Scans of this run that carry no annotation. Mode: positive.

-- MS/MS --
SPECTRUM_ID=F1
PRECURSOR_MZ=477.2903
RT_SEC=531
               m/z  интенсивность (%)
           253.041                100
           309.106                 30
           365.165                 13
           254.044                 10
           147.117                  9
           271.053                  7
           310.117                  5
           327.120                  3
           366.168                  3

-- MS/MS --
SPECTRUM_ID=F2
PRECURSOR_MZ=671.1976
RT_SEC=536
               m/z  интенсивность (%)
           467.107                100
           468.111                 24
           469.106                 16
           403.164                  4

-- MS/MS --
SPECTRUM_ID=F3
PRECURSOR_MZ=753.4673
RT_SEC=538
               m/z  интенсивность (%)
           198.975                100
           537.486                 91
           753.460                 54
           579.533                 35
           538.491                 35
           313.275                 14
           475.245                 13
           239.235                 13
           216.989                 13
           299.253                 12
           566.525                 12
           565.514                 11
           497.213                 10
           285.254                 10
            95.093                  9
           580.510                  8
           580.540                  8
           581.529                  7
           240.238                  7
           300.261                  7
           301.221                  7
           352.349                  6
           229.045                  6
           537.394                  6
           352.383                  6
           423.179                  6
           109.100                  5
           199.975                  5
           314.273                  5
           123.072                  5
           377.218                  5
           489.272                  5
           523.463                  5
           327.246                  5
           513.261                  5
           491.214                  4

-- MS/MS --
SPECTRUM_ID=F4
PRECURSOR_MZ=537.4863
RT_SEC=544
               m/z  интенсивность (%)
           537.485                100
           282.278                 64
            95.089                 46
           365.164                 32
           253.039                 32
           123.120                 26
           309.101                 26
           109.106                 24
           137.135                 21
           110.109                 15
            97.105                 14
           225.215                 12
           283.273                  9
           310.111                  9
           239.232                  8
           253.104                  8
           299.303                  8
           311.120                  8
           366.172                  7
           354.815                  7
           137.103                  7
           147.115                  7
           189.169                  6
           105.079                  6
           419.235                  6
           125.084                  6
           207.211                  5
           211.183                  5
           300.066                  5
           154.075                  5
           283.194                  5
           428.820                  5
           111.050                  5
           349.162                  5
           125.134                  5
           165.166                  5

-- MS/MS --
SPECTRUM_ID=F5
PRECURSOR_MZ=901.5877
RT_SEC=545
               m/z  интенсивность (%)
           901.586                100
           195.004                 24
           645.344                 10
           537.485                  6
           659.368                  6
           731.485                  4
           732.480                  3
           646.343                  3
           314.273                  3
           196.004                  3
           660.366                  3
           313.273                  3
           198.973                  2
           197.007                  2
           538.491                  2
           299.246                  2
           753.487                  2
           559.466                  1
           647.344                  1
           733.485                  1
           560.477                  1
           673.372                  1
           313.233                  1
           539.499                  1
           754.472                  1
            97.033                  1
           300.239                  1
           631.320                  1
           734.483                  1
           523.478                  1
           551.508                  1
           620.315                  1
           111.122                  1
           300.263                  1
           495.329                  1
           519.477                  1

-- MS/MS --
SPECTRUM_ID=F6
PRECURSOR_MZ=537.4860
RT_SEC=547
               m/z  интенсивность (%)
           537.482                100
           109.105                 69
           282.279                 58
           123.121                 49
           365.168                 48
           253.044                 24
           299.303                 22
           151.150                 21
           239.235                 21
           283.285                 20
           309.102                 20
            95.089                 19
            97.106                 17
           111.122                 12
           336.803                 10
           426.796                 10
           310.107                  9
           284.288                  8
           137.137                  8
           285.011                  8
           327.121                  7
           247.044                  7
           307.105                  7
           112.119                  7
           195.106                  7
           355.058                  6
           271.034                  6
           281.294                  6
           124.122                  6
           147.110                  6
           165.170                  6
           259.124                  6
           359.811                  6
           152.161                  5
           389.253                  5
           110.102                  5

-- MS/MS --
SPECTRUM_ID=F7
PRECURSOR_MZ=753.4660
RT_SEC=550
               m/z  интенсивность (%)
           537.485                100
           198.974                 85
           753.464                 70
           579.537                 40
           538.495                 38
           299.255                 22
           216.983                 21
           313.273                 16
           109.104                 12
           123.117                 11
           565.513                 11
           580.530                  9
           566.532                  9
           239.228                  7
           581.538                  6
           475.244                  6
           497.219                  6
           301.206                  6
           199.979                  5
           111.122                  5
           135.124                  5
           125.133                  5
           495.434                  5
           193.080                  4
           511.255                  4
           267.250                  4
           281.100                  4
           421.255                  4
           253.259                  4
           342.307                  4
           303.149                  4
           249.262                  4
           300.260                  4
           181.053                  4
           235.125                  4
           337.204                  4

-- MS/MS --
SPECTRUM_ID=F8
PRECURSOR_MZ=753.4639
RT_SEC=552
               m/z  интенсивность (%)
           198.976                100
           537.487                 66
           753.462                 33
           538.491                 23
           579.538                 21
           216.983                 17
           580.532                 13
           299.254                 13
           539.490                 12
           123.119                  8
           475.239                  8
           137.130                  8
           565.518                  8
           109.107                  7
           327.283                  6
           301.207                  5
           423.177                  5
           287.199                  5
           437.214                  4
           323.244                  4
            95.089                  4
           299.222                  4
           233.151                  4
           311.159                  4
           680.442                  4
           111.122                  3
           537.118                  3
           110.112                  3
           199.971                  3
           178.002                  3
           341.299                  3
           490.254                  3
           179.079                  3
           498.219                  3
           302.211                  3
           176.988                  3

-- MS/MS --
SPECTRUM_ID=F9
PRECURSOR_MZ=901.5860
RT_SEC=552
               m/z  интенсивность (%)
           195.004                100
           901.591                 46
           731.486                 18
           537.487                 12
           538.491                  7
           559.465                  6
           731.434                  5
           645.359                  5
           732.485                  5
           753.450                  5
           137.134                  4
           196.005                  4
           733.499                  3
           314.283                  3

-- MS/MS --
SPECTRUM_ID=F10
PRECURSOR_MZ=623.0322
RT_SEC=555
               m/z  интенсивность (%)
           540.005                100
           623.033                 79
           477.988                 39
           558.016                 30
           393.969                 28
           475.993                 25
           455.988                 25
           413.974                 16
           351.959                 13
           541.010                 12
           331.950                 12
           415.971                 11
           289.943                  9
           457.982                  8
           287.944                  7
           353.955                  7
           329.957                  6
           559.020                  5
           411.982                  5
           290.923                  5
           373.965                  5
           333.950                  5
           274.933                  5
           395.965                  5
           311.944                  4
           291.936                  4
           125.992                  4
           269.932                  4
           248.980                  4
           478.979                  4
           292.923                  3
           309.953                  3
           247.931                  3
           495.999                  3

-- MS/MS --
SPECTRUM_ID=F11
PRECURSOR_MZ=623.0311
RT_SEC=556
               m/z  интенсивность (%)
           540.004                100
           623.032                 97
           477.987                 48
           558.016                 42
           475.992                 29
           455.986                 25
           393.968                 23
           413.976                 19
           541.004                 15
           415.973                 12
           331.949                 10
           289.943                  8
           457.985                  8
           351.960                  8
           290.931                  7
           353.957                  7
           269.937                  6
           391.977                  5
           125.992                  5
           287.944                  5
           333.950                  5
           248.978                  5
           559.017                  5
           329.961                  4
           395.965                  4
           416.955                  4

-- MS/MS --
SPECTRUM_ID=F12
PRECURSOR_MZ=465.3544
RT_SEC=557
               m/z  интенсивность (%)
           149.098                100
           195.102                 28
           121.105                 21
           150.102                 10
           465.352                  8
           105.073                  8
            99.089                  6
           151.111                  6
           293.193                  6
           139.108                  5
           246.183                  5
           175.125                  5
           304.016                  5
           285.037                  4
           109.099                  4
           169.122                  4
           213.108                  4
           299.061                  4

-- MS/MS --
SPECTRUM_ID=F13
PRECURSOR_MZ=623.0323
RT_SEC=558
               m/z  интенсивность (%)
           540.005                100
           623.034                 85
           477.988                 43
           558.016                 26
           475.991                 21
           393.968                 16
           455.986                 16
           415.971                 16
           351.957                 14
           541.004                 11
           413.977                 11
           331.952                 10
           289.943                  9
           457.987                  7
           290.929                  6
           353.955                  5
           291.940                  5
           395.963                  5
           373.961                  5
           349.960                  4
           352.943                  4
           333.952                  4
           247.930                  4
           391.972                  4
           329.960                  4
           204.975                  4
           478.997                  4
           248.986                  4
           269.937                  4
           494.003                  3
           268.988                  3
           416.952                  3
           309.946                  3

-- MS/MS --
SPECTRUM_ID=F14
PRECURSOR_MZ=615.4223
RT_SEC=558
               m/z  интенсивность (%)
           615.423                100
           393.297                 39
           245.116                 23
           177.052                 16
           394.300                  5
           246.118                  5
           217.125                  3
           571.422                  3
           245.082                  3
           151.146                  3
           409.282                  2
           263.126                  2
           179.154                  2
           123.080                  2
           613.417                  2
           251.034                  2
           410.295                  2
           572.429                  2
           233.106                  2
           427.169                  2
           177.118                  2
           153.099                  2
           264.132                  2
           140.045                  1
           123.054                  1
           183.096                  1
           247.930                  1
           109.107                  1
           233.132                  1
           613.531                  1
           476.237                  1
           221.074                  1
           191.105                  1
           551.274                  1

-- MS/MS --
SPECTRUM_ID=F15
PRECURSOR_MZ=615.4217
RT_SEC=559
               m/z  интенсивность (%)
           615.421                100
           393.297                 36
           245.113                 34
           177.053                 12
           394.304                  6
           571.430                  6
           217.116                  5
           240.109                  4
           246.118                  4
           353.167                  4
           322.126                  4
           559.354                  4
           178.066                  4
           264.952                  4
           236.985                  3
           263.120                  3
           337.244                  3
           195.063                  3
           367.173                  3
           396.041                  3
           134.078                  3
           283.253                  3
           167.075                  3
           205.082                  3
           287.148                  3
           125.093                  3
           117.090                  3
           219.052                  3
           259.106                  3
           224.022                  3

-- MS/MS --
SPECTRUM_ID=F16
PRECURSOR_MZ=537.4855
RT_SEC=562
               m/z  интенсивность (%)
           537.486                100
           282.279                 99
           253.043                 34
           109.104                 32
           193.090                 28
            95.088                 23
           123.121                 22
           207.212                 21
           299.304                 18
           239.236                 17
           309.107                 16
           354.810                 16
           281.294                 15
           225.216                 15
           336.804                 14
           221.082                 12
           365.166                 12
           453.791                 12
           113.100                 11
           284.298                 10
           283.270                 10
           365.133                 10
           125.135                  9
           320.218                  9
           181.049                  9
           282.242                  9
           111.121                  9
           101.080                  8
           305.143                  8
           341.025                  8
           355.076                  8
           281.250                  8
           326.822                  7
           155.190                  7
           367.180                  7
           132.101                  7

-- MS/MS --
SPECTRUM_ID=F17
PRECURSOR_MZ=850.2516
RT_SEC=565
               m/z  интенсивность (%)
           355.069                100
           299.061                 60
           359.025                 55
           356.067                 41
           429.084                 41
           371.098                 34
           223.063                 28
           285.011                 18
           373.070                 16
           361.029                 14
           300.057                 14
           286.015                 13
           281.047                 13
           239.093                 12
           125.073                 12
           316.894                 12
           445.117                 12
           225.040                 12
           341.012                 12
           358.981                 11
           357.068                 10
           551.494                 10
           372.099                  9
           360.032                  9
           271.115                  9
           298.903                  9
           467.081                  9
           167.055                  8
           268.886                  8
           537.482                  8
           358.062                  8
           225.068                  8
           169.084                  8
           203.101                  8
           430.085                  7
           286.886                  7

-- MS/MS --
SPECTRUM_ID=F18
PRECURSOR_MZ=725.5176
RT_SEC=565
               m/z  интенсивность (%)
           551.500                100
           725.516                 79
           537.487                 67
           552.504                 36
           538.491                 25
           239.241                 22
           469.276                 21
           313.276                 16
           109.104                 14
            95.091                 13
           299.256                 12
           483.291                 11
           207.211                 10
           123.119                 10
           551.435                  9
           497.308                  9
           553.502                  8
           285.236                  8
            97.104                  7
           240.241                  7
           539.489                  6
           495.268                  6
           470.278                  5
           137.131                  5
           314.282                  5
           552.439                  5
           151.146                  5
           295.260                  5
           552.319                  5
           559.402                  5
           226.239                  4
           496.267                  4
           111.119                  4
           497.242                  4
           314.238                  4
           538.385                  4

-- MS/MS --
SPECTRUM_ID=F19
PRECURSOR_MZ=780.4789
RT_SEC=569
               m/z  интенсивность (%)
           780.482                100
           344.141                  8
           456.264                  7
           725.521                  6
           198.973                  5
           400.203                  5
           434.191                  5
           462.185                  3
           457.267                  3
           565.516                  3
           512.325                  3
           261.170                  3
           551.496                  2
           532.284                  2
           734.470                  2
           518.243                  2
           735.492                  2
           205.102                  2
           313.274                  2
           490.251                  2
           726.517                  2
           401.211                  2
           209.079                  2
           147.120                  2
           574.307                  2
           491.254                  1
           279.117                  1
           362.196                  1
           299.066                  1
           361.240                  1
           588.346                  1
           365.182                  1
           566.524                  1
           216.987                  1
           356.077                  1
           300.959                  1

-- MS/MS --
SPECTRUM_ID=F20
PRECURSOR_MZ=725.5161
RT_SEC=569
               m/z  интенсивность (%)
           725.519                100
           551.501                 85
           537.487                 61
           552.498                 31
           538.494                 31
           469.277                 26
           313.271                 22
           239.238                 22
           123.122                 11
           483.288                 10
            97.107                 10
           299.254                 10
           109.104                  9
            95.088                  9
           470.276                  7
           137.135                  7
           469.239                  7
           497.317                  7
           221.228                  6
           285.243                  6
           195.003                  6
           551.330                  6
           553.497                  6
           495.268                  6
           314.270                  5
           267.270                  5
           225.221                  5
           111.121                  4
           554.517                  4
           607.396                  4
           552.325                  4
           539.486                  4
           537.422                  4
           327.289                  4
           211.201                  3
            96.095                  3

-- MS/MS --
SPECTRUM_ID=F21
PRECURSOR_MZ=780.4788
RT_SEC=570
               m/z  интенсивность (%)
           780.482                100
           198.975                 18
           725.510                 13
           147.118                  9
           565.520                  8
           551.501                  7
           400.206                  7
           344.140                  6
           566.520                  5
           220.176                  5
           345.117                  5
           110.100                  5
           223.062                  5
           416.247                  5
           778.581                  5
           458.263                  5
           456.265                  4
           165.097                  4
           113.098                  4
           149.038                  4
           469.281                  4
           361.032                  4
           199.975                  4
           216.987                  4
           536.250                  4
           447.121                  4
           130.163                  4
           141.075                  4
           537.474                  4
           212.970                  4
           611.440                  4
           356.072                  4
           425.417                  4
           735.474                  4
           260.915                  4
           490.261                  4

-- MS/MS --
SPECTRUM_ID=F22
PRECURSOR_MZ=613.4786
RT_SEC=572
               m/z  интенсивность (%)
           613.480                100
           299.302                  3
           541.455                  3
           223.098                  2
           123.046                  2
           361.189                  2
           484.425                  2
           610.344                  1
           542.459                  1
           135.113                  1
           237.104                  1
           472.355                  1
           251.141                  1
           393.306                  1
           151.073                  1
           363.176                  1
           569.512                  1
           570.485                  1
           362.213                  1
           245.111                  1
           183.138                  1
           282.277                  1
           471.361                  1
           585.471                  1
           151.056                  1
           570.442                  1
           181.085                  1
           229.059                  1
           372.161                  1
           115.081                  1
           137.057                  1
           378.942                  1
           149.126                  1
           457.108                  1
           135.081                  1
           235.148                  1

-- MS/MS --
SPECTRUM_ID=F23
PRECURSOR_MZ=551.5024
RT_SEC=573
               m/z  интенсивность (%)
           223.097                100
           195.100                 42
           167.034                 37
           177.090                 32
           551.499                 19
           205.085                 19
           224.099                 13
           149.099                 10
           178.097                  9
           101.026                  9
           196.103                  8
           111.046                  8
           137.094                  7
           139.041                  7
           159.076                  7
           109.104                  6
           102.028                  6
           225.103                  6
           179.104                  6
           123.119                  6
           141.052                  5
           151.076                  5
            97.104                  5
           121.106                  5
           206.091                  5
           241.106                  5
           168.036                  5
           150.099                  4
           134.104                  4
           149.069                  4
           161.099                  4
           123.078                  4
           131.091                  4
           220.070                  4
           135.048                  4
           240.240                  4

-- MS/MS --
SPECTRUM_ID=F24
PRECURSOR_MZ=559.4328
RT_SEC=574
               m/z  интенсивность (%)
           559.432                100
           289.142                 24
           149.095                 16
           261.150                 10
           151.046                 10
           195.097                  9
           307.151                  8
           209.121                  8
           269.132                  7
           290.148                  7
           263.169                  7
           114.074                  6
           239.126                  6
           247.126                  6
           308.155                  6
           134.109                  6
           209.075                  6
           457.281                  6
           181.095                  5
           205.139                  5
           125.064                  5
           531.403                  5
           203.098                  5
           301.036                  5
           185.133                  5
           557.418                  5
           145.077                  5
           230.159                  5
           312.137                  5
           177.090                  5
           152.099                  5
           262.151                  5
           294.145                  5
           125.100                  4
           321.079                  4

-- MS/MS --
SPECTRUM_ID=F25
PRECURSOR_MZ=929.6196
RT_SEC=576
               m/z  интенсивность (%)
           929.624                100
           195.005                 19
           645.343                 10
           566.529                  6
           565.517                  5
           646.361                  4
           659.353                  4
           737.327                  4
           673.387                  4
           213.095                  4
           267.267                  4
           674.370                  4
           551.504                  4
           173.116                  4
            95.089                  3
           299.265                  3
           759.521                  3
           225.043                  3
           109.034                  3
           125.075                  3
           688.406                  3
           455.206                  3
           429.093                  3
           687.383                  3
           220.081                  3
           646.263                  3
           220.118                  3
           372.096                  3
           510.301                  3
           323.138                  2
           216.968                  2
           520.408                  2
           760.510                  2
           156.106                  2
           170.951                  2
           300.261                  2

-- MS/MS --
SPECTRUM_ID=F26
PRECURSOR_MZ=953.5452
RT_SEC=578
               m/z  интенсивность (%)
           563.226                100
           619.291                 60
           163.113                 51
           731.419                 39
           675.352                 35
           564.226                 35
           620.292                 27
           676.350                 26
           415.174                 26
           621.302                 19
           205.123                 18
           732.426                 15
           471.234                 15
           149.060                 13
           164.120                 10
           107.051                 10
           733.426                  9
           729.301                  8
           287.162                  8
           527.289                  8
           416.179                  8
           730.298                  7
           711.291                  6
           565.213                  5
           712.286                  5
           824.423                  5
           267.124                  4
           675.254                  4
           215.147                  4
           472.247                  4
           677.360                  3
           767.333                  3
           786.360                  3
           619.192                  3
           566.221                  3
           619.027                  3

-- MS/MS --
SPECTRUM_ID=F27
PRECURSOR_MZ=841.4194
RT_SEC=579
               m/z  интенсивность (%)
           563.226                100
           163.114                 53
           107.054                 40
           619.285                 39
           564.227                 30
           149.062                 29
           620.306                 26
           219.176                 16
           415.175                 16
           231.099                 13
           205.120                 10
           457.169                  9
           711.283                  8
           416.184                  7
           619.161                  7
           123.119                  6
            99.040                  6
           257.128                  6
           676.360                  6
           108.055                  5
           165.090                  5
           565.244                  5

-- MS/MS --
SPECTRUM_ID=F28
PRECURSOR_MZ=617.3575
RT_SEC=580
               m/z  интенсивность (%)
           615.580                100
           219.173                 31
           614.510                 27
           259.171                 27
           615.467                 25
           615.505                 20
           615.418                 15
           521.231                 13
           339.115                 11
           203.103                 11
           539.992                 10
            97.111                  9
           260.175                  8
           338.132                  8
           334.070                  8
           336.128                  8
           333.055                  8
           259.140                  7
           203.140                  7
            95.089                  7
           221.176                  7
           356.125                  7
           163.110                  6
           198.107                  6
           121.017                  6
           261.249                  6
           290.136                  6
           349.165                  6
           322.070                  6
           206.104                  6
           357.198                  6
           343.138                  5
           151.088                  5
           185.079                  5
           311.116                  5
           380.146                  5

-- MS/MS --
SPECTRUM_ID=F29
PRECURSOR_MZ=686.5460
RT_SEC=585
               m/z  интенсивность (%)
           124.089                100
           125.089                 13
           123.097                  5
           122.064                  4
           153.059                  3
           159.126                  3

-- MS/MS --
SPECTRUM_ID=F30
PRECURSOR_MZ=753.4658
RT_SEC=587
               m/z  интенсивность (%)
           198.974                100
           753.467                 47
           537.487                 46
           538.485                 20
           299.255                 13
           313.274                 12
           585.445                 10
           580.534                  9
           579.537                  8
           216.983                  7
           565.519                  7
           111.122                  5
           586.456                  5
           497.228                  4
           475.226                  4
           539.496                  4
           221.227                  4
           551.495                  4
           566.516                  3
           137.136                  3
           587.425                  3
           285.236                  3
           181.082                  3
           223.095                  3
           423.194                  3

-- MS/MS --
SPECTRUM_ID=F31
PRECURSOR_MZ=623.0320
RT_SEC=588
               m/z  интенсивность (%)
           540.005                100
           623.033                 86
           558.018                 37
           477.991                 28
           393.970                 24
           247.169                 24
           475.990                 23
           275.162                 22
           229.158                 21
           455.986                 21
           415.976                 17
           413.973                 16
           517.462                 15
           541.009                 13
           293.175                 12
           289.944                 11
           201.163                 10
           395.969                  9
           457.984                  8
           149.098                  8
           191.109                  7
           351.957                  7
           559.008                  7
           219.104                  6
           331.956                  6
           353.956                  6
           125.995                  6
           411.973                  5
           354.940                  5
           478.981                  5
           291.943                  5
           230.161                  5
           276.172                  5
           287.945                  5
           159.117                  4
           373.959                  4

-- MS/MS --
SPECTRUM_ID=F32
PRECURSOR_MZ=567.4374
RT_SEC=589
               m/z  интенсивность (%)
           567.438                100
           282.277                 20
           310.312                 18
           195.102                 11
           467.347                  8
           299.306                  5
           311.313                  5
           565.521                  4
            95.089                  3
           149.101                  3
           283.277                  3
           229.157                  3
           309.334                  3
           519.471                  3
           109.107                  3
           468.362                  2
           230.165                  2
           202.163                  2
           169.039                  2
           199.149                  2
           207.101                  2
           315.158                  2
           107.082                  2
           213.107                  2
           293.181                  2
           238.221                  2
           241.080                  2
           211.099                  2
           191.109                  2
           341.269                  2
           445.358                  2
           247.171                  2
           177.068                  2
           199.196                  2
           387.140                  2
           565.473                  2

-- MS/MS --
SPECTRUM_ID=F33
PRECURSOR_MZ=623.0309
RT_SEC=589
               m/z  интенсивность (%)
           540.005                100
           623.033                 99
           477.989                 40
           393.968                 36
           558.014                 29
           455.990                 23
           475.994                 22
           415.970                 19
           413.976                 17
           331.953                 17
           351.958                 13
           541.005                 12
           247.168                 11
           289.942                  9
           275.168                  9
           517.458                  8
           457.985                  8
           478.984                  8
           149.095                  7
           269.936                  7
           287.949                  7
           290.923                  6
           371.967                  5
           229.157                  5
           333.952                  5
           201.161                  5
           353.954                  5
           329.960                  5
           191.108                  5
           293.169                  5
           567.434                  5
           257.152                  5
           542.024                  4
           433.982                  4
           539.923                  4
           224.979                  4

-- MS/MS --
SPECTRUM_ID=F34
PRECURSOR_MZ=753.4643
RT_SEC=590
               m/z  интенсивность (%)
           198.975                100
           753.467                 55
           537.485                 47
           541.457                 31
           538.492                 25
           585.447                 21
           542.462                 17
           216.985                 14
           579.540                 13
           239.236                  8
           475.241                  7
           299.257                  6
           199.978                  6
           586.455                  6
           565.521                  6
           195.002                  6
           313.270                  6
           123.117                  6
           537.415                  6
           109.101                  5
           341.301                  5
           580.536                  5
           543.471                  5
           437.188                  5
           497.213                  5
           511.242                  5
           539.493                  5
           189.014                  4
           542.413                  4
           566.534                  4
           155.012                  4
           327.289                  4
           196.010                  3
           110.111                  3
           207.102                  3
           153.167                  3

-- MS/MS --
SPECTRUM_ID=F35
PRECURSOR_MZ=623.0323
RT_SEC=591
               m/z  интенсивность (%)
           540.004                100
           623.033                 81
           477.989                 38
           475.999                 27
           558.020                 24
           393.968                 20
           455.986                 17
           415.973                 16
           457.979                 12
           289.940                 11
           351.958                 10
           353.952                 10
           541.007                  9
           331.951                  9
           413.979                  9
           275.167                  8
           247.167                  7
           333.946                  7
           391.973                  7
           287.944                  7
           229.157                  7
           559.017                  6
           288.926                  6
           149.096                  6
           291.935                  5
           267.944                  5
           209.121                  5
           290.919                  5
           292.924                  5
           478.988                  4
           274.931                  4
           517.456                  4
           329.960                  4
           191.111                  4
           125.995                  4
           352.942                  4

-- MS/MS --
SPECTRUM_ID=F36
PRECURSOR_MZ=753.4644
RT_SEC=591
               m/z  интенсивность (%)
           198.974                100
           537.484                 58
           753.469                 51
           541.460                 34
           538.492                 22
           585.443                 20
           565.517                 17
           579.535                 13
           542.472                 13
           216.982                 13
           299.262                 11
           580.539                 11
           239.236                  9
           313.274                  8
           475.242                  7
           586.461                  7
           314.279                  6
           123.121                  6
           587.459                  5
           543.470                  5
           199.970                  5
           415.226                  5
           341.299                  5
           489.264                  5
           539.489                  5
           195.011                  4
            97.107                  4
           176.999                  4
           234.048                  4
           423.187                  4
           613.482                  4
           124.121                  4
           125.134                  4
           157.111                  4
           465.275                  3
           497.250                  3

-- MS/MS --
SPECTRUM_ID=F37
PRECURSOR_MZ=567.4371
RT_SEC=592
               m/z  интенсивность (%)
           567.435                100
           282.278                 45
           310.310                 29
           467.348                 19
           565.510                 17
           149.098                 12
           221.146                 10
            97.103                  9
           281.288                  9
           299.288                  9
            95.091                  8
           309.325                  8
           468.354                  8
           191.101                  8
           161.100                  7
           123.125                  7
           183.069                  7
           309.130                  7
           135.087                  7
           319.188                  7
           205.091                  6
           521.268                  6
           311.317                  6
           263.048                  6
           164.885                  6
           207.204                  6
           237.101                  6
           179.073                  6
           239.228                  6
           283.276                  6
           177.096                  6
           279.147                  6
           285.135                  6
           265.037                  5
           269.137                  5
           133.107                  5

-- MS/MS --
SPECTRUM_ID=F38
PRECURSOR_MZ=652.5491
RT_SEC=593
               m/z  интенсивность (%)
           319.191                100
           291.196                 24
           543.441                 22
           207.105                 15
           247.176                 13
           193.155                 11
           151.122                 10
           544.440                 10
           487.381                  9
           509.465                  9
           652.555                  9
           273.139                  8
           195.134                  8
           613.470                  8
           193.129                  8
           322.135                  8
           263.164                  7
           277.174                  7
           320.200                  7
           561.496                  7
           138.069                  7
           541.449                  7
           202.190                  7
           165.088                  7
           309.202                  7
           125.131                  6
           189.092                  6
           147.082                  6
           220.068                  6
           531.449                  6
           263.121                  6
           135.079                  6
           194.162                  6
           227.123                  6
           245.152                  6
           327.157                  6

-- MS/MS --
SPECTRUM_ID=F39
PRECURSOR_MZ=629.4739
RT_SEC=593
               m/z  интенсивность (%)
           629.474                100
           377.193                  4
           175.074                  3
           249.146                  2
           393.299                  2
           225.041                  1
           378.193                  1
           193.157                  1
           503.365                  1
           260.140                  1
           583.442                  1
           585.476                  1
           176.075                  1
           261.141                  1
           233.151                  1
           627.470                  1
           320.194                  1
           219.101                  1

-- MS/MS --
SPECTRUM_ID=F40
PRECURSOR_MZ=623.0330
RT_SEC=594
               m/z  интенсивность (%)
           540.006                100
           623.031                 86
           477.986                 41
           558.015                 31
           393.969                 28
           455.984                 21
           475.997                 21
           319.190                 18
           415.970                 16
           193.157                 13
           413.976                 12
           331.949                 11
           494.001                 11
           289.946                 10
           351.965                  7
           352.946                  6
           353.954                  6
           333.943                  6
           541.003                  6
           455.939                  6
           292.919                  6
           394.976                  6
           291.157                  6
           349.959                  5
           235.133                  5
           373.961                  5
           311.938                  5
           207.109                  5
           291.937                  5
           235.095                  5
           457.999                  5
           336.951                  5
           247.931                  5
           223.086                  5
           287.941                  5
           416.956                  4

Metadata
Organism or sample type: Bacillus subtilis
Acquired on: maXis
Genotype: morphotype S
Strain: EA-CB0015
Title: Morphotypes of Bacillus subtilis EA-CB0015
